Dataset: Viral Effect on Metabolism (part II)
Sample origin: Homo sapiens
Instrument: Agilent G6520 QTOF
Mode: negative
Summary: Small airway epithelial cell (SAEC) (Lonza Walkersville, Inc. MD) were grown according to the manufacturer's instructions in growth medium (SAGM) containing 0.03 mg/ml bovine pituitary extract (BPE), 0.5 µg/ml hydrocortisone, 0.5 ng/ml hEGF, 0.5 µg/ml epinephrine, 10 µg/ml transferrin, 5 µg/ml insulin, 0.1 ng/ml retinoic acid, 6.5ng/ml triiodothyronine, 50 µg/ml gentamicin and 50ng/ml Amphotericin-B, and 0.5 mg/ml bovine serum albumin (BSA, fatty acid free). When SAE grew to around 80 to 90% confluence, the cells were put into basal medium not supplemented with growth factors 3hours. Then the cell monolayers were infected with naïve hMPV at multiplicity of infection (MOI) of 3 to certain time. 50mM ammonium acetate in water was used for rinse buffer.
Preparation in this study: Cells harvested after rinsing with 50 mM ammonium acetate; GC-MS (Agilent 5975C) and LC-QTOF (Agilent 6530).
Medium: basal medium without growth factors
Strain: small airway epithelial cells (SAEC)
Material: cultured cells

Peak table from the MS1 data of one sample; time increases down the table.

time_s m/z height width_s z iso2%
1074 477.327 1.0e3 8 - -
1074 199.169 9.5e2 24 - -
1075 435.286 2.7e3 72 1 -
1075 210.916 1.5e3 38 - -
1076 258.921 2.5e3 92 - -
1076 583.350 1.3e3 10 - -
1076 205.051 9.2e2 33 - -
1077 247.052 2.5e3 17 - -
1077 601.008 1.3e3 13 - -
1077 175.163 1.3e3 123 - -
1077 565.319 1.2e3 27 - -
1078 194.940 2.3e3 47 - -
1078 186.990 1.3e3 9 - -
1078 359.201 9.8e2 39 - -
1079 285.045 2.3e3 71 - -
1079 365.237 1.3e3 10 - -
1079 297.202 1.2e3 65 - -
1079 414.252 1.1e3 113 - -
1079 176.981 9.6e2 35 - -
1080 325.018 1.1e3 23 - -
1080 430.247 1.0e3 38 - -
1081 209.068 1.2e3 23 - -
1081 409.279 1.1e3 72 - -
1082 156.946 1.6e3 13 - -
1082 337.236 1.0e3 25 - -
1083 173.958 2.6e3 90 - -
1083 463.287 1.6e3 14 - -
1083 365.230 1.4e3 7 - -
1083 132.996 1.1e3 10 - -
1083 908.053 9.5e2 102 - -
1084 432.265 1.2e3 41 - -
1084 255.024 9.4e2 34 - -
1085 489.271 1.7e3 13 - -
1085 184.987 1.1e3 10 - -
1085 583.343 1.1e3 29 - -
1085 196.994 1.1e3 17 - -
1085 253.067 9.8e2 14 - -
1086 461.291 1.4e3 8 1 -
1086 210.915 1.3e3 13 - -
1086 209.071 1.1e3 6 - -
1086 176.932 9.7e2 10 - -
1087 253.020 2.6e3 84 - -
1087 263.037 1.0e3 38 - -
1087 180.996 9.5e2 16 - -
1088 155.947 2.1e3 85 - -
1088 487.281 1.4e3 74 - -
1088 448.272 1.3e3 19 - -
1089 364.237 1.8e3 151 - -
1089 85.030 1.1e3 8 - -
1089 605.997 9.7e2 114 - -
1090 473.282 2.5e3 32 - -
1093 116.970 2.4e3 6 - -
1093 285.063 2.4e3 6 - -
1093 191.032 2.2e3 6 - -
1093 463.311 1.7e3 6 - -
1093 167.035 1.7e3 6 - -
1093 318.279 1.6e3 6 1 -
1093 417.295 1.2e3 6 - -
1094 450.339 1.9e3 6 - -
1094 365.248 1.5e3 5 - -
1094 123.041 1.1e3 6 - -
1094 608.417 1.0e3 6 - -
1094 419.298 1.0e3 6 - -
1095 177.053 2.7e3 6 - -
1095 132.945 2.0e3 6 - -
1095 336.917 1.4e3 5 - -
1095 276.239 1.4e3 6 - -
1095 423.300 1.3e3 6 - -
1095 475.321 1.2e3 6 - -
1096 208.084 2.9e3 6 - -
1096 476.363 2.6e3 6 - -
1096 188.950 1.9e3 6 - -
1096 155.956 1.9e3 6 - -
1096 193.066 1.8e3 6 - -
1096 197.006 1.1e3 5 - -
1096 143.116 1.0e3 6 - -
1096 234.939 9.9e2 6 - -
1097 285.115 3.1e3 6 - -
1097 306.094 2.6e3 6 - -
1097 449.316 2.5e3 5 - -
1097 424.016 1.8e3 5 - -
1097 624.439 1.2e3 6 - -
1097 171.150 9.6e2 6 - -
1098 133.002 9.3e2 11 - -
1100 403.012 1.4e3 6 - -
1100 565.323 9.6e2 32 - -
1101 391.250 1.3e3 7 - -
1101 406.248 1.0e3 60 - -
1102 463.291 1.6e3 20 - -
1103 248.972 3.0e3 115 - -
1103 186.994 1.3e3 13 - -
1103 609.352 1.3e3 5 - -
1103 583.342 9.9e2 6 - -
1104 220.887 1.6e3 31 - -
1104 202.054 1.1e3 20 - -
1105 204.913 2.7e3 105 - -
1105 489.276 1.6e3 18 - -
1105 198.956 9.4e2 9 - -
1107 459.310 2.0e3 146 - -
1107 591.335 1.1e3 24 - -
1107 176.930 1.0e3 13 - -
1107 275.105 9.7e2 45 - -
1108 132.997 1.0e3 14 - -
1108 475.292 9.6e2 8 - -
1109 312.987 9.9e2 15 - -
1109 417.270 9.4e2 54 - -
1109 608.385 9.4e2 32 - -
1110 285.045 2.4e3 143 - -
1110 461.287 1.9e3 45 - -
1110 255.026 9.9e2 18 - -
1111 447.273 3.1e3 235 - -
1111 435.286 2.7e3 120 - -
1111 365.235 1.5e3 21 - -
1111 583.348 1.2e3 8 - -
1111 270.881 1.1e3 14 - -
1111 490.303 9.6e2 9 - -
1112 188.939 1.8e3 27 - -
1113 473.281 2.7e3 97 - -
1113 448.271 1.1e3 16 - -
1114 424.975 2.4e3 11 - -
1115 249.021 2.2e3 22 - -
1115 347.211 1.2e3 27 - -
1116 440.949 1.5e3 9 - -
1120 235.182 1.0e3 12 - -
1121 463.019 1.9e3 12 - -
1121 191.020 1.5e3 33 - -
1121 609.351 1.1e3 14 - -
1122 469.985 2.5e3 15 1 -
1122 440.038 2.2e3 13 - -
1122 408.010 1.5e3 13 - -
1122 525.976 1.2e3 14 - -
1122 409.278 1.1e3 42 - -
1123 485.960 2.7e3 12 - -
1123 167.025 1.9e3 160 - -
1123 186.992 1.1e3 8 - -
1123 253.070 1.0e3 8 - -
1124 503.996 3.0e3 13 1 -
1124 158.925 1.5e3 14 - -
1124 853.052 1.2e3 10 1 -
1124 208.934 9.9e2 28 - -
1124 253.069 9.3e2 8 - -
1127 477.334 1.0e3 8 - -
1127 197.038 1.0e3 18 - -
1128 255.026 1.0e3 26 - -
1129 233.924 1.1e3 40 - -
1131 175.163 1.3e3 53 - -
1131 487.275 1.0e3 14 - -
1132 463.288 1.7e3 14 - -
1132 365.232 1.4e3 24 - -
1132 432.263 1.0e3 6 - -
1133 196.994 1.4e3 43 - -
1133 419.272 1.2e3 82 - -
1133 263.037 1.2e3 38 - -
1133 257.922 9.7e2 14 - -
1133 180.993 9.7e2 12 - -
1134 475.298 1.2e3 80 - -
1134 487.281 1.2e3 44 - -
1134 474.282 9.6e2 33 - -
1136 463.293 1.6e3 10 - -
1137 489.277 1.6e3 28 - -
1137 198.954 1.2e3 41 - -
1138 297.201 1.2e3 68 - -
1138 448.268 1.0e3 9 - -
1139 565.322 1.0e3 18 - -
1141 304.170 9.9e2 64 - -
1141 132.999 9.6e2 9 - -
1142 325.019 1.2e3 36 - -
1143 177.042 2.8e3 120 - -
1143 249.023 2.3e3 64 - -
1143 188.941 1.4e3 25 - -
1143 220.888 1.2e3 27 - -
1143 375.180 1.1e3 15 - -
1144 234.924 1.1e3 24 - -
1144 263.038 1.1e3 21 - -
1145 450.315 2.2e3 60 - -
1145 489.279 1.5e3 16 - -
1145 477.336 1.2e3 8 - -
1145 347.210 1.2e3 33 - -
1145 192.069 9.4e2 56 - -
1146 463.285 1.3e3 14 - -
1147 582.370 2.4e3 166 - -
1147 461.287 1.8e3 83 - -
1147 591.335 1.3e3 259 - -
1148 167.024 1.3e3 14 - -
1148 132.997 1.1e3 65 - -
1150 174.059 1.9e3 216 - -
1150 257.925 1.2e3 36 - -
1150 192.904 1.2e3 24 - -
1151 365.233 1.4e3 22 - -
1151 255.022 9.3e2 6 - -
1153 310.900 1.3e3 42 - -
1154 380.000 1.8e3 9 - -
1154 364.025 1.6e3 11 - -
1154 172.061 1.4e3 11 - -
1154 196.060 1.0e3 8 - -
1155 216.050 1.9e3 9 - -
1155 191.018 1.3e3 8 - -
1156 191.021 1.3e3 18 - -
1158 499.275 1.0e3 38 - -
1158 192.070 9.7e2 24 - -
